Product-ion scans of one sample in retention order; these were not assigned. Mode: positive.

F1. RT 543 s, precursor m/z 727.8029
strong (>30%): 727.8013
medium (5-30%): 123.0399
weak (<5%): 99.0793 117.0902 133.0849 137.0554 166.0875 175.1288 181.0798 195.0966 197.0759 211.0932 233.1718 237.1082 255.1155 447.2833 673.7599 725.4637

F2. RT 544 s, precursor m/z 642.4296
strong (>30%): 117.0905 123.0404 133.0854 137.0552 175.1320 181.0814 197.0760 209.0753 323.1443 325.1572 329.1544 341.1543 389.2466 393.2059 447.2865 505.3306 639.7418 640.9246

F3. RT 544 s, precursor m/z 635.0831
strong (>30%): 635.0777
medium (5-30%): 117.0909 329.1531 389.2432 563.3633 631.8926 632.1467 632.3978
weak (<5%): 87.0421 123.0399 133.0842 175.1294 193.0806 197.0746 235.1272 447.2831 505.3284 632.6449

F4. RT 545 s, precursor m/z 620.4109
strong (>30%): 477.9851 539.9995 558.0087 620.4031
medium (5-30%): 117.0894 197.0757 289.9399 331.9490 351.9538 353.9513 393.9649 413.9732 415.9680 447.2845 455.9846 475.9888 541.0026 617.4707

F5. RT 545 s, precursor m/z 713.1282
strong (>30%): 713.1252
medium (5-30%): 710.7147
weak (<5%): 99.0793 115.0740 117.0897 123.0406 133.0840 137.0553 175.1311 177.1111 193.0807 221.1127 233.1687 255.1159 710.4655 710.9639 711.2088 711.4697

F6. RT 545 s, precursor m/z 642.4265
strong (>30%): 123.0391 137.0544 179.1028 181.0822 193.0804 209.0766 251.1198 253.1011 255.1176 267.1186 323.1401 329.1537 341.1533 385.1807 389.2461 447.2797 639.4053 640.9197

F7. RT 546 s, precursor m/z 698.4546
strong (>30%): 698.4504
weak (<5%): 87.0428 99.0797 117.0883 123.0401 133.0836 137.0553 175.1292 179.0659 181.0815 193.0807 195.0988 197.0766 209.0751 223.0910 255.1157 381.1802 410.2514

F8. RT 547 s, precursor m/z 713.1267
strong (>30%): 713.1244
medium (5-30%): 710.4640 710.7155 710.9663 711.2175
weak (<5%): 89.0581 117.0898 123.0405 133.0844 181.0806 197.0763 209.0733 223.0896 255.1187 295.1469 329.1544 447.2872 711.3348

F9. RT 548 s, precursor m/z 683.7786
strong (>30%): 683.7732
weak (<5%): 87.0427 99.0784 115.0741 117.0898 123.0393 133.0840 137.0545 157.1190 175.1313 177.1091 181.0801 193.0813 195.0945 197.0761 209.0764 237.1090 251.1195

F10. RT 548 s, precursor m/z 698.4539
strong (>30%): 698.4493
medium (5-30%): 117.0894 123.0395
weak (<5%): 89.0592 99.0791 115.0739 137.0559 157.1195 175.1293 181.0803 193.0815 195.0948 211.0895 233.1716 237.1056 255.1168 329.1489 389.2405

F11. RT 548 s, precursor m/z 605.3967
strong (>30%): 605.3926
medium (5-30%): 123.0393 137.0547 389.2449 447.2857 603.4443
weak (<5%): 99.0791 117.0885 133.0847 157.1192 175.1304 179.0662 193.0820 211.0917 255.1167 267.1171 603.2963 603.4044

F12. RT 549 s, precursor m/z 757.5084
strong (>30%): 757.5073
weak (<5%): 99.0794 115.0736 117.0893 123.0393 133.0839 137.0559 175.1301 181.0811 197.0757 233.1709 389.2458 447.2846 505.3298 563.3730 621.4170 679.4543 698.4468

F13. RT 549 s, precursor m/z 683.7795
strong (>30%): 683.7747
medium (5-30%): 117.0895 123.0397
weak (<5%): 89.0593 99.0792 115.0739 133.0846 137.0549 157.1212 175.1316 197.0764 209.0740 233.1713 237.1089 255.1206 323.1408 329.1547 389.2480

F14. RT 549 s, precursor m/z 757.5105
strong (>30%): 757.5088
weak (<5%): 115.0743 117.0894 123.0400 133.0849 157.1199 175.1313 177.1098 197.0761 331.2024 389.2474 447.2845 505.3271 563.3693 621.4107 679.4512 698.4460 737.4915

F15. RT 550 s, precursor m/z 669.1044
strong (>30%): 669.1005
medium (5-30%): 117.0889
weak (<5%): 87.0435 89.0589 99.0787 108.0841 115.0738 123.0387 157.1210 175.1286 177.1123 181.0809 209.0760 311.1464 389.2441 393.2077 447.2847 666.4508

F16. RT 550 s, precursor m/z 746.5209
strong (>30%): 117.0894 123.0396 157.1192 175.1305 233.1717 389.2469 447.2867 505.3287 563.3707 621.4109 679.4518
medium (5-30%): 115.0740 157.1020 186.1215 313.1943 331.2039 622.4150 737.4929

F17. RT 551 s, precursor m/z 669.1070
strong (>30%): 669.0998
medium (5-30%): 175.1305
weak (<5%): 99.0786 117.0894 123.0396 133.0839 157.1199 181.0817 193.0804 197.0749 237.1080 253.1019 255.1205 313.1947 389.2462 437.2346 447.2857 505.3256

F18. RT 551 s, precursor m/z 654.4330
strong (>30%): 654.4258
medium (5-30%): 117.0891
weak (<5%): 87.0441 115.0747 123.0410 137.0563 175.1320 181.0830 197.0753 209.0747 223.0925 237.1075 363.1969 389.2438 393.2097 451.2506 651.9269 652.4285

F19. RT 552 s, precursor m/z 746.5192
strong (>30%): 99.0790 115.0747 117.0896 123.0400 133.0851 157.1205 175.1319 197.0753 233.1722 313.1934 331.2057 389.2482 447.2885 505.3296 563.3716 621.4136 679.4551 737.4955

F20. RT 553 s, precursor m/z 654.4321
strong (>30%): 654.4257
medium (5-30%): 123.0398
weak (<5%): 97.0656 117.0901 133.0840 137.0556 175.1305 181.0815 209.0743 233.1714 237.1092 329.1543 351.1689 389.2435 447.2854 505.3286 625.3724 652.1785

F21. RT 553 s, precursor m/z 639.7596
strong (>30%): 87.0440 115.0745 117.0883 123.0410 133.0839 137.0552 175.1311 181.0804 195.0967 197.0765 209.0749 233.1707 237.1041 255.1165 349.1819 389.2479 407.2202 523.3036

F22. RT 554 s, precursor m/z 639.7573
strong (>30%): 639.7513
medium (5-30%): 117.0893 123.0397
weak (<5%): 115.0734 133.0840 137.0566 157.1196 175.1322 181.0812 195.0950 209.0760 237.1087 349.1779 389.2447 407.2202 447.2859 505.3329 581.3511

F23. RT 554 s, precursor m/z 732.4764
strong (>30%): 732.4737
weak (<5%): 87.0434 89.0590 99.0791 115.0741 117.0897 123.0407 133.0844 137.0558 157.1205 175.1300 177.1105 181.0806 195.0953 197.0767 255.1197 329.1540 387.1930

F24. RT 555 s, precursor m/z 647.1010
strong (>30%): 117.0901 123.0409 133.0848 137.0561 157.1199 175.1313 195.0962 197.0758 255.1167 329.1570 349.1813 389.2428 447.2867 505.3264 563.3724 621.4059 644.4113 645.4950

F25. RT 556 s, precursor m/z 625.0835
strong (>30%): 622.0229
medium (5-30%): 540.0007 623.0253
weak (<5%): 475.9870 477.9856 558.0104

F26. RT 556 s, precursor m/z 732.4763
strong (>30%): 732.4739
weak (<5%): 99.0790 115.0738 117.0890 123.0406 133.0834 137.0564 144.0743 175.1309 181.0795 197.0752 209.0770 223.0913 233.1734 237.1081 329.1543 415.1903 447.2822

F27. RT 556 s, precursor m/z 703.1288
strong (>30%): 703.1235
medium (5-30%): 117.0894 699.7128 699.9612 700.2139
weak (<5%): 99.0797 123.0404 133.0845 137.0567 175.1303 181.0817 195.0972 197.0784 211.0928 233.1723 255.1182 700.4634 701.5324

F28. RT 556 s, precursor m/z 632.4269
strong (>30%): 99.0789 117.0885 123.0399 137.0546 175.1292 181.0816 197.0765 313.1603 329.1535 389.2487 447.2876 505.3320 563.3636 629.3982 629.4911 629.9174 630.1666 630.4204

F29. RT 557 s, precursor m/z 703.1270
strong (>30%): 703.1234
medium (5-30%): 699.7080 699.9621
weak (<5%): 99.0794 115.0742 117.0895 123.0402 133.0838 137.0558 157.1206 175.1308 181.0821 197.0758 255.1163 329.1553 700.2086 700.4630 701.5440

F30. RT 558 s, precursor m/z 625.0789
strong (>30%): 622.0230
medium (5-30%): 540.0009 623.0256 625.0751
weak (<5%): 477.9834 558.0117

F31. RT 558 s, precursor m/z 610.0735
strong (>30%): 610.0650
medium (5-30%): 108.0856 115.0742 117.0899 123.0404 133.0849 175.1307 435.2480
weak (<5%): 157.1217 181.0811 195.0972 209.0775 211.0915 237.1070 271.1108 377.2106 389.2464 505.3250

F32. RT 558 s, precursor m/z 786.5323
strong (>30%): 786.5312
medium (5-30%): 783.5294 783.8643 784.1971 784.5333
weak (<5%): 117.0899 157.1199 175.1304 233.1732 447.2897 505.3315 563.3686 621.4142 732.1414 732.4659 732.8063 737.4965 784.8730

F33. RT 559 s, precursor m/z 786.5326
strong (>30%): 786.5309
medium (5-30%): 783.5285 783.8638 784.1996
weak (<5%): 115.0734 117.0895 175.1311 233.1721 389.2466 447.2865 505.3296 563.3708 621.4152 679.4536 732.4738 737.4904 784.5325 784.8648

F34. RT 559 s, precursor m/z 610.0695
strong (>30%): 610.0646
medium (5-30%): 117.0897 123.0400 447.2853
weak (<5%): 99.0791 123.0792 137.0552 157.1215 175.1309 181.0807 193.0814 195.0957 197.0740 251.1234 313.1929 329.1541 377.2113 389.2482

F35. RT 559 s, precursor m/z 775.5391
strong (>30%): 115.0742 117.0896 157.1011 157.1205 175.1308 186.1226 233.1722 331.2071 389.2457 447.2869 505.3286 563.3717 621.4150 679.4549 737.4928
medium (5-30%): 313.1947 506.3326 717.7979

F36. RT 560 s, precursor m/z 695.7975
strong (>30%): 115.0744 117.0892 123.0410 133.0846 137.0560 157.1192 175.1317 181.0832 197.0762 209.0746 433.2557 447.2835 505.3284 621.4106 693.1041 693.4416 693.9367 694.1908

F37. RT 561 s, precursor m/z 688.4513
strong (>30%): 688.4452
weak (<5%): 87.0427 99.0794 115.0732 117.0898 123.0403 133.0846 137.0548 157.1196 175.1297 195.0961 197.0747 253.1393 255.1181 329.1516 389.2458 447.2822 505.3295

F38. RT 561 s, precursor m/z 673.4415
strong (>30%): 673.4366
medium (5-30%): 117.0892 175.1299 671.9240
weak (<5%): 87.0432 99.0799 115.0733 123.0395 133.0839 137.0541 181.0810 195.0958 233.1717 267.1179 329.1551 389.2441 563.3646 671.5153

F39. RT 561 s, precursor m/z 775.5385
strong (>30%): 99.0784 115.0736 117.0893 157.1191 175.1301 233.1707 313.1939 389.2451 447.2858 505.3269 563.3663 621.4096 679.4518 737.4934
medium (5-30%): 157.1020 331.2059 448.2907 564.3753

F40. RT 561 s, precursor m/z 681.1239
strong (>30%): 99.0786 115.0727 117.0892 123.0396 133.0835 175.1306 181.0811 197.0747 389.2420 447.2802 505.3225 621.4105 677.4404 677.6970 677.9479 678.1993 678.4379 679.4465

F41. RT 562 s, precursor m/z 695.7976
strong (>30%): 99.0789 117.0892 123.0405 157.1187 175.1293 177.1097 197.0756 233.1711 389.2419 447.2845 462.2730 505.3303 520.3151 563.3651 621.4080 673.7710 679.4469 694.1804

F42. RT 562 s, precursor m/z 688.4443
strong (>30%): 688.4402
weak (<5%): 87.0421 115.0721 117.0875 123.0388 133.0823 137.0545 175.1278 181.0788 195.0941 197.0747 329.1469 385.1719 389.2382 447.2836 505.3216 563.3659 621.4008

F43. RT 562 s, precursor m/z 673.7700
strong (>30%): 673.7639
medium (5-30%): 671.9175 672.1661
weak (<5%): 115.0724 117.0877 123.0397 133.0825 157.1181 175.1274 181.0788 193.0787 195.0940 255.1142 329.1517 389.2361 393.2031 447.2780 505.3199

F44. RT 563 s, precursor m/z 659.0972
strong (>30%): 659.0891
weak (<5%): 87.0424 108.0827 115.0725 117.0882 123.0391 133.0840 137.0527 157.1182 175.1284 197.0729 209.0721 233.1700 255.1118 329.1499 349.1784 447.2828 657.4828

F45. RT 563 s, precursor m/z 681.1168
strong (>30%): 99.0780 117.0882 123.0385 175.1291 197.0732 355.0608 389.2416 393.2011 447.2803 505.3197 563.3625 677.4366 677.6907 677.9393 678.1923 678.4366
medium (5-30%): 621.3997 679.4390

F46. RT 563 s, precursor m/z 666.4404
strong (>30%): 89.0583 115.0728 117.0877 123.0377 133.0838 137.0539 175.1288 181.0784 233.1703 341.0110 359.0202 360.0202 389.2393 447.2730 563.3605 663.4162 664.4194 666.4374

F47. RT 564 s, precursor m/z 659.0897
strong (>30%): 659.0829
medium (5-30%): 117.0874
weak (<5%): 87.0412 99.0767 108.0823 115.0715 123.0367 133.0813 175.1279 197.0723 233.1663 255.1143 329.1444 389.2384 447.2796 465.2526 621.3956 657.4867

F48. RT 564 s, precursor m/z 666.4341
strong (>30%): 117.0872 123.0388 133.0808 137.0513 157.1174 175.1271 181.0783 329.1472 341.0086 349.1729 359.0182 389.2347 418.2410 447.2758 505.3163 563.3518 621.3934 663.4128

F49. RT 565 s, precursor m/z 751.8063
strong (>30%): 751.8051
weak (<5%): 87.0415 99.0772 115.0726 117.0864 123.0373 133.0807 137.0515 144.0732 175.1273 177.1046 193.0750 197.0721 209.0702 223.0873 237.1012 269.1310 329.1499

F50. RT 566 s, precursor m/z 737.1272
strong (>30%): 737.1249
weak (<5%): 97.0621 99.0764 115.0706 117.0867 123.0366 133.0793 157.1156 175.1260 177.1078 197.0701 209.0686 233.1620 255.1112 389.2263 403.1795 667.3946 735.4572

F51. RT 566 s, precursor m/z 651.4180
strong (>30%): 117.0868 123.0372 137.0517 157.1167 175.1250 197.0700 389.2362 425.2413 447.2723 454.2670 505.3163 512.3006 648.7268 649.8937
medium (5-30%): 181.0764 186.1152 367.1985 563.3563

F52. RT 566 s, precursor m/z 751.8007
strong (>30%): 751.7999
weak (<5%): 89.0557 99.0766 115.0712 117.0868 123.0370 133.0810 137.0520 175.1249 177.1061 181.0764 197.0735 255.1095 387.1830 405.2273 563.3538 736.7891 737.4623

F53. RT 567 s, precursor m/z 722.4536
strong (>30%): 722.4490
weak (<5%): 89.0573 99.0774 115.0706 117.0866 123.0366 133.0807 137.0502 157.1168 175.1252 181.0766 197.0699 211.0856 237.0990 255.1103 719.4317 719.6848 719.9324

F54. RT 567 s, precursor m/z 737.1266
strong (>30%): 737.1246
weak (<5%): 87.0402 89.0565 99.0765 115.0701 117.0865 123.0366 133.0808 157.1152 175.1268 177.1073 181.0771 197.0719 211.0862 233.1645 405.2292 447.2718 505.3055

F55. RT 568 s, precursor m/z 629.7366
strong (>30%): 629.7283
medium (5-30%): 627.8796 628.1315
weak (<5%): 115.0706 117.0871 123.0370 137.0512 175.1259 181.0759 195.0913 197.0702 233.1665 255.1119 329.1453 389.2356 447.2715 493.2794 505.3153

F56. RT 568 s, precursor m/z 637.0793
strong (>30%): 115.0706 117.0866 123.0370 175.1259 177.1058 209.0706 235.1235 313.1862 329.1466 331.1970 377.2018 389.2350 409.2499 447.2757 461.2717 505.3149 621.3940 635.3876

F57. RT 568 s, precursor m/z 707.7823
strong (>30%): 707.7748
weak (<5%): 87.0401 115.0697 117.0869 123.0370 133.0815 157.1161 175.1251 181.0773 195.0943 197.0701 211.0849 233.1640 237.1014 255.1118 329.1405 447.2746 483.2851

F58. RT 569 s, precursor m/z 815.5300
strong (>30%): 815.5303
weak (<5%): 99.0773 115.0717 117.0874 123.0375 157.1166 175.1267 186.1167 233.1670 389.2382 447.2778 505.3193 563.3588 621.3959 622.4007 679.4399 737.4734 795.5154

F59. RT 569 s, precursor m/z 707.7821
strong (>30%): 707.7783
weak (<5%): 87.0419 89.0569 99.0776 115.0719 117.0875 123.0373 133.0807 137.0526 157.1177 175.1266 181.0776 197.0719 209.0701 233.1677 329.1464 490.2926 705.4460

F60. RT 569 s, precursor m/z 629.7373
strong (>30%): 629.7321
medium (5-30%): 329.1480 627.8853 628.1332
weak (<5%): 117.0874 123.0374 137.0531 175.1266 181.0762 195.0922 197.0733 255.1126 331.1967 389.2375 447.2758 505.3185 563.3608 627.4806

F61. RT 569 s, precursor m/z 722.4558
strong (>30%): 722.4527
weak (<5%): 99.0771 115.0712 117.0868 123.0368 133.0823 137.0533 157.1156 175.1267 197.0714 233.1668 329.1471 447.2740 505.3191 563.3527 679.4315 719.4415 719.9391

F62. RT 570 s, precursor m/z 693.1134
strong (>30%): 87.0407 99.0760 115.0712 117.0870 123.0375 133.0813 137.0535 175.1262 181.0776 193.0764 197.0703 209.0701 233.1656 237.1019 255.1103 329.1437 391.2189 446.2683

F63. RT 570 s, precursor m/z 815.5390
strong (>30%): 815.5395
weak (<5%): 99.0772 115.0721 117.0886 157.0992 157.1183 175.1292 233.1693 331.2036 389.2415 447.2836 505.3245 563.3624 621.4030 679.4444 680.4493 737.4852 795.5253

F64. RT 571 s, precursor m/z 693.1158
strong (>30%): 693.1107
weak (<5%): 89.0574 99.0783 108.0822 115.0729 117.0881 123.0388 133.0833 157.1175 175.1281 193.0791 197.0714 209.0735 233.1662 329.1490 389.2404 653.3900 689.4487

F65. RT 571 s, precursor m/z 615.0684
strong (>30%): 615.0636
medium (5-30%): 447.2795
weak (<5%): 115.0722 117.0885 123.0382 157.1189 175.1301 181.0785 195.0953 233.1697 237.1060 253.1344 255.1123 329.1497 371.2319 389.2448 505.3239 563.3638

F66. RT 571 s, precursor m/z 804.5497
strong (>30%): 800.8424 801.1761 802.8665
medium (5-30%): 115.0720 117.0884 157.1184 175.1283 233.1692 389.2416 447.2838 505.3249 563.3633 621.4040 679.4455 737.4876 795.5242 800.5081 801.5109

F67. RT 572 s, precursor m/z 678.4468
strong (>30%): 678.4399
medium (5-30%): 117.0885 675.4241 675.6724 675.9247 676.1783
weak (<5%): 99.0790 108.0834 115.0737 123.0387 137.0560 157.1175 175.1305 177.1098 255.1168 329.1515 447.2880 676.4264

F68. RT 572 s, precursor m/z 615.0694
strong (>30%): 615.0673
medium (5-30%): 123.0393 447.2841
weak (<5%): 117.0886 137.0557 175.1299 181.0810 193.0809 195.0947 197.0750 223.0909 237.1066 295.1469 313.1558 329.1523 389.2455 505.3250 613.3905

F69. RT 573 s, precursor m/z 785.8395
strong (>30%): 785.8381
medium (5-30%): 117.0894 783.5236 783.8589 784.1947
weak (<5%): 87.0426 99.0782 108.0834 115.0736 123.0390 133.0829 137.1036 157.1192 175.1294 177.1109 233.1712 447.2857 621.4127

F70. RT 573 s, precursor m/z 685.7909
strong (>30%): 115.0741 117.0888 123.0392 133.0846 137.0549 175.1300 181.0807 195.0960 329.1517 349.1822 389.2387 418.2492 447.2821 505.3198 563.3625 621.4053 682.7626 683.4347

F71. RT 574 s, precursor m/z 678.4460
strong (>30%): 678.4407
medium (5-30%): 675.4232 675.6738 675.9248 676.1749
weak (<5%): 87.0427 89.0591 99.0786 115.0741 117.0889 123.0399 133.0841 157.1195 175.1298 233.1715 389.2423 447.2870 676.4273

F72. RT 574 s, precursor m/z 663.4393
strong (>30%): 663.4306
medium (5-30%): 117.0895 175.1299
weak (<5%): 87.0436 108.0840 115.0741 123.0397 133.0849 157.1190 181.0807 197.0740 211.0911 389.2447 419.2551 447.2900 551.3335 563.3693 661.5234

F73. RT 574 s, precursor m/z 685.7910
strong (>30%): 115.0734 117.0896 123.0392 133.0837 175.1304 177.1103 209.0758 233.1695 349.1770 389.2348 409.2624 438.2778 447.2788 505.3235 534.3303 563.3595 621.4066 639.3842

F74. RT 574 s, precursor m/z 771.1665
strong (>30%): 771.1633
weak (<5%): 87.0427 115.0724 117.0885 123.0407 133.0836 137.0561 157.1201 175.1296 177.1085 181.0818 195.0963 197.0721 393.2033 447.2676 768.9974 769.2491 769.4971

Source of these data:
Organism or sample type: Mus musculus
Instrument: maXis
Preparation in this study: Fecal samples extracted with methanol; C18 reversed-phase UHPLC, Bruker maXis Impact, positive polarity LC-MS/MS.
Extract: methanol
Method: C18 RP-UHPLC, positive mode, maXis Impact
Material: feces
Project: SEED Mouse Fecal
